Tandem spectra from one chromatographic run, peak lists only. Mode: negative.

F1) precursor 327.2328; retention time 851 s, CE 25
VERY STRONG (> 60 %): m/z 283.2430
STRONG (25–60 %): m/z 146.9385 / 301.2172
MEDIUM (5–25 %): m/z 125.1165

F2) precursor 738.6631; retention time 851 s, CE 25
VERY STRONG (> 60 %): m/z 89.0233
STRONG (25–60 %): m/z 303.2333
MEDIUM (5–25 %): m/z 144.9030 / 255.2323 / 301.2257
WEAK (≤ 5 %): m/z 168.0504 / 306.8875 / 397.1873 / 643.0946 / 689.9080

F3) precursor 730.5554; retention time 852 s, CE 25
VERY STRONG (> 60 %): m/z 80.9157
MEDIUM (5–25 %): m/z 78.9176

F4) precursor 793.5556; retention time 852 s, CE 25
VERY STRONG (> 60 %): m/z 301.2268 / 793.5529
STRONG (25–60 %): m/z 103.9193 / 747.5533
MEDIUM (5–25 %): m/z 115.9200 / 136.0693

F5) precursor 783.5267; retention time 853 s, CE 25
VERY STRONG (> 60 %): m/z 737.7005 / 783.5275
STRONG (25–60 %): m/z 301.2168 / 314.2224
MEDIUM (5–25 %): m/z 103.9185 / 130.1510 / 222.1411

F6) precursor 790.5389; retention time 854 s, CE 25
VERY STRONG (> 60 %): m/z 327.2327
STRONG (25–60 %): m/z 112.9846 / 283.2644 / 790.5314
MEDIUM (5–25 %): m/z 255.2318 / 301.2083 / 319.7827 / 434.1910 / 480.3130 / 744.5675

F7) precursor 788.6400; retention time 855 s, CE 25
VERY STRONG (> 60 %): m/z 112.9845
MEDIUM (5–25 %): m/z 139.0056 / 281.2476 / 301.2217 / 327.2325 / 701.5041

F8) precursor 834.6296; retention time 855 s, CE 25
VERY STRONG (> 60 %): m/z 115.9196 / 158.9745
STRONG (25–60 %): m/z 283.2651
MEDIUM (5–25 %): m/z 78.9576 / 100.9327 / 152.9952 / 301.2093 / 303.2329 / 419.2563 / 747.4911 / 766.5402
WEAK (≤ 5 %): m/z 774.6427

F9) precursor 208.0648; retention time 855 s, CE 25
VERY STRONG (> 60 %): m/z 208.0644
WEAK (≤ 5 %): m/z 84.0072 / 103.9198 / 110.9319 / 164.1075

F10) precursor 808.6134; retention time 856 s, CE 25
VERY STRONG (> 60 %): m/z 115.9196 / 158.9746
MEDIUM (5–25 %): m/z 100.9327

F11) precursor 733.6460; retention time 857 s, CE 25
VERY STRONG (> 60 %): m/z 84.0080
STRONG (25–60 %): m/z 83.0241 / 648.6309
MEDIUM (5–25 %): m/z 80.9161 / 82.9529 / 204.0171 / 305.3028 / 371.4544 / 392.3874 / 600.9399 / 681.0464

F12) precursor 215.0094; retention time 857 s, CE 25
VERY STRONG (> 60 %): m/z 215.0092
WEAK (≤ 5 %): m/z 214.9597 / 215.0479 / 215.0574 / 215.1270

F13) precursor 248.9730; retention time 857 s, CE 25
VERY STRONG (> 60 %): m/z 248.9729
MEDIUM (5–25 %): m/z 112.9846
WEAK (≤ 5 %): m/z 154.9733

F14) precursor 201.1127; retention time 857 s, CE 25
VERY STRONG (> 60 %): m/z 201.1126
STRONG (25–60 %): m/z 139.1119
MEDIUM (5–25 %): m/z 97.0282 / 139.0762 / 157.0861 / 158.8924 / 183.0654 / 183.1020
WEAK (≤ 5 %): m/z 80.0335 / 112.9386 / 159.8931 / 170.9432

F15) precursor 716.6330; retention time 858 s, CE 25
VERY STRONG (> 60 %): m/z 301.2036 / 301.2433 / 387.3277
STRONG (25–60 %): m/z 122.8979 / 557.2462

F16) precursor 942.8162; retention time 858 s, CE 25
VERY STRONG (> 60 %): m/z 221.1542 / 236.1052 / 293.1759
MEDIUM (5–25 %): m/z 85.0135 / 110.9446 / 220.1463 / 230.2596 / 279.2321 / 398.4601
WEAK (≤ 5 %): m/z 385.9363

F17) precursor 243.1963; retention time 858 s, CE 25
VERY STRONG (> 60 %): m/z 174.9554
STRONG (25–60 %): m/z 146.9604 / 243.1958
MEDIUM (5–25 %): m/z 225.1487
WEAK (≤ 5 %): m/z 120.0192

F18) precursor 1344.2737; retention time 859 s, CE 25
VERY STRONG (> 60 %): m/z 648.6305
MEDIUM (5–25 %): m/z 301.2220
WEAK (≤ 5 %): m/z 392.3922 / 618.6156

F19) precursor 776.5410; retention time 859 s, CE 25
VERY STRONG (> 60 %): m/z 126.9040
WEAK (≤ 5 %): m/z 127.0393

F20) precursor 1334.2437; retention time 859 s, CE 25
VERY STRONG (> 60 %): m/z 301.2179 / 684.6062
STRONG (25–60 %): m/z 251.7281 / 258.2537 / 262.8091 / 343.6950 / 447.8696 / 1032.7882 / 1280.4679

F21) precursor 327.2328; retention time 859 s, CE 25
VERY STRONG (> 60 %): m/z 283.2437 / 301.2053
STRONG (25–60 %): m/z 146.9375
MEDIUM (5–25 %): m/z 75.0076 / 150.0513 / 213.1445

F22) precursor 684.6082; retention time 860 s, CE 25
VERY STRONG (> 60 %): m/z 301.2059 / 301.2414 / 684.6107
STRONG (25–60 %): m/z 76.0262 / 82.0899

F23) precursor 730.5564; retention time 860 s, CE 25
VERY STRONG (> 60 %): m/z 80.9157
MEDIUM (5–25 %): m/z 78.9178

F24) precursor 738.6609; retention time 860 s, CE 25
VERY STRONG (> 60 %): m/z 89.0233
MEDIUM (5–25 %): m/z 87.0078 / 88.0029 / 303.2328
WEAK (≤ 5 %): m/z 255.2323

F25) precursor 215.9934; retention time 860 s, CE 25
VERY STRONG (> 60 %): m/z 215.9930
WEAK (≤ 5 %): m/z 144.0078

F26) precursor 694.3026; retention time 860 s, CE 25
VERY STRONG (> 60 %): m/z 648.6304
MEDIUM (5–25 %): m/z 392.3902 / 618.6188
WEAK (≤ 5 %): m/z 237.2223 / 263.2383 / 366.3753

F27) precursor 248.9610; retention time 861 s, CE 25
VERY STRONG (> 60 %): m/z 112.9846

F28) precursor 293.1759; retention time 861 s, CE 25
VERY STRONG (> 60 %): m/z 221.1544 / 236.1052
STRONG (25–60 %): m/z 293.1777
MEDIUM (5–25 %): m/z 193.1594 / 220.1462 / 249.1852

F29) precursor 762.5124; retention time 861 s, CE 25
VERY STRONG (> 60 %): m/z 112.9846

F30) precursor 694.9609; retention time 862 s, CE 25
VERY STRONG (> 60 %): m/z 648.6307
MEDIUM (5–25 %): m/z 263.2380 / 392.3902 / 618.6211 / 649.6347
WEAK (≤ 5 %): m/z 237.2225 / 366.3749

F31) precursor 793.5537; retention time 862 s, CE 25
VERY STRONG (> 60 %): m/z 793.5513
STRONG (25–60 %): m/z 103.9195 / 747.5471
MEDIUM (5–25 %): m/z 87.0340 / 87.9241 / 91.9071 / 99.0440 / 115.9196 / 143.0338 / 143.0702 / 159.9336 / 185.9492 / 301.1998 / 301.2338 / 509.3174 / 701.5413 / 703.5398 / 733.5369 / 748.5565 / 775.5138

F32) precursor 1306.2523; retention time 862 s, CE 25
VERY STRONG (> 60 %): m/z 1306.2549
MEDIUM (5–25 %): m/z 674.6256
WEAK (≤ 5 %): m/z 90.9630 / 99.0562 / 145.1383 / 280.2706 / 301.2238 / 410.8851 / 612.6209 / 650.5339 / 1018.9691

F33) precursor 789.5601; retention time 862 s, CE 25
VERY STRONG (> 60 %): m/z 743.5526
STRONG (25–60 %): m/z 139.0060
MEDIUM (5–25 %): m/z 96.9590 / 99.9249 / 301.2297 / 505.3246 / 523.3329 / 761.5734

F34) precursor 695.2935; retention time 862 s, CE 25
VERY STRONG (> 60 %): m/z 649.6346
MEDIUM (5–25 %): m/z 393.3929 / 619.6228
WEAK (≤ 5 %): m/z 392.3910

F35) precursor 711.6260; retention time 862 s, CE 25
VERY STRONG (> 60 %): m/z 301.2202
STRONG (25–60 %): m/z 130.0015 / 133.0549 / 266.0896

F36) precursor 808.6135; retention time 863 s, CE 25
VERY STRONG (> 60 %): m/z 115.9197 / 158.9747
MEDIUM (5–25 %): m/z 100.9325

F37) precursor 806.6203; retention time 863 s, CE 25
VERY STRONG (> 60 %): m/z 113.9252 / 156.9801
MEDIUM (5–25 %): m/z 82.0493 / 98.9378 / 113.0596 / 157.0495 / 157.0864 / 158.8931 / 168.0601 / 255.2321 / 301.2150 / 628.5263 / 760.6089

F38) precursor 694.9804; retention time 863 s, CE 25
VERY STRONG (> 60 %): m/z 648.6308
MEDIUM (5–25 %): m/z 237.2226 / 263.2396 / 392.3896 / 618.6216 / 649.6353

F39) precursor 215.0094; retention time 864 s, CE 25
VERY STRONG (> 60 %): m/z 215.0094
WEAK (≤ 5 %): m/z 215.0588 / 215.1272

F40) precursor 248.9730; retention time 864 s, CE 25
VERY STRONG (> 60 %): m/z 248.9730
MEDIUM (5–25 %): m/z 112.9846
WEAK (≤ 5 %): m/z 154.9729

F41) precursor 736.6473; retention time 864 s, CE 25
VERY STRONG (> 60 %): m/z 87.0077
MEDIUM (5–25 %): m/z 230.0677
WEAK (≤ 5 %): m/z 110.9423 / 206.1512

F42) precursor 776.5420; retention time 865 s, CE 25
VERY STRONG (> 60 %): m/z 126.9041
MEDIUM (5–25 %): m/z 301.2254

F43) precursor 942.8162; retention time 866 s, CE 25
VERY STRONG (> 60 %): m/z 236.1049 / 293.1753
STRONG (25–60 %): m/z 221.1546
MEDIUM (5–25 %): m/z 144.8914 / 199.0352 / 220.1475 / 301.2372 / 525.5709 / 787.2079

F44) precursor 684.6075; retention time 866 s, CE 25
VERY STRONG (> 60 %): m/z 301.2266 / 684.6113
STRONG (25–60 %): m/z 81.0823 / 119.1609 / 253.1887 / 524.5837 / 638.6120

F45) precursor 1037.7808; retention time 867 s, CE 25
VERY STRONG (> 60 %): m/z 279.2326 / 281.2483
STRONG (25–60 %): m/z 1037.7817
MEDIUM (5–25 %): m/z 283.2642 / 301.2008

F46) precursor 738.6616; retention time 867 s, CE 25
VERY STRONG (> 60 %): m/z 89.0233
STRONG (25–60 %): m/z 303.2321
MEDIUM (5–25 %): m/z 87.0077 / 88.0027 / 255.2324 / 301.2305
WEAK (≤ 5 %): m/z 282.8885 / 301.1962

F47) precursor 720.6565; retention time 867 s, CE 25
VERY STRONG (> 60 %): m/z 674.6432
MEDIUM (5–25 %): m/z 228.9790 / 390.3791 / 644.6360
WEAK (≤ 5 %): m/z 105.8537 / 144.9104 / 235.0436 / 277.1744 / 625.0787 / 642.6143

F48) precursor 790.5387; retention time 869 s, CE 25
VERY STRONG (> 60 %): m/z 283.2698 / 327.2322
STRONG (25–60 %): m/z 790.5338
MEDIUM (5–25 %): m/z 97.0283 / 139.0064 / 140.0098 / 168.0396 / 197.2063 / 231.7978 / 255.2332 / 283.2361 / 301.2294 / 480.3088

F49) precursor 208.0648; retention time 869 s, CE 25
VERY STRONG (> 60 %): m/z 208.0643
WEAK (≤ 5 %): m/z 99.8745 / 164.1073

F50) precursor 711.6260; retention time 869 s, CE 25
VERY STRONG (> 60 %): m/z 301.2084
STRONG (25–60 %): m/z 84.9222 / 144.8987 / 197.2200 / 218.0405 / 306.2933 / 543.4230

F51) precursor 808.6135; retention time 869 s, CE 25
VERY STRONG (> 60 %): m/z 115.9197 / 158.9746
MEDIUM (5–25 %): m/z 100.9325

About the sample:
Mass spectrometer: Thermo Q Exactive Plus Orbitrap
Study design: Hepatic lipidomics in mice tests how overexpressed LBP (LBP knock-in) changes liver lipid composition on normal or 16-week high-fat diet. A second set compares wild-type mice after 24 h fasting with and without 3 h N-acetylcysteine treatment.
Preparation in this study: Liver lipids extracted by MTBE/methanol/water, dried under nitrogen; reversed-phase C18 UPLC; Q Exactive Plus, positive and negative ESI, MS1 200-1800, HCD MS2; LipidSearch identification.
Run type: pooled QC
Method: negative mode, reversed phase C18
This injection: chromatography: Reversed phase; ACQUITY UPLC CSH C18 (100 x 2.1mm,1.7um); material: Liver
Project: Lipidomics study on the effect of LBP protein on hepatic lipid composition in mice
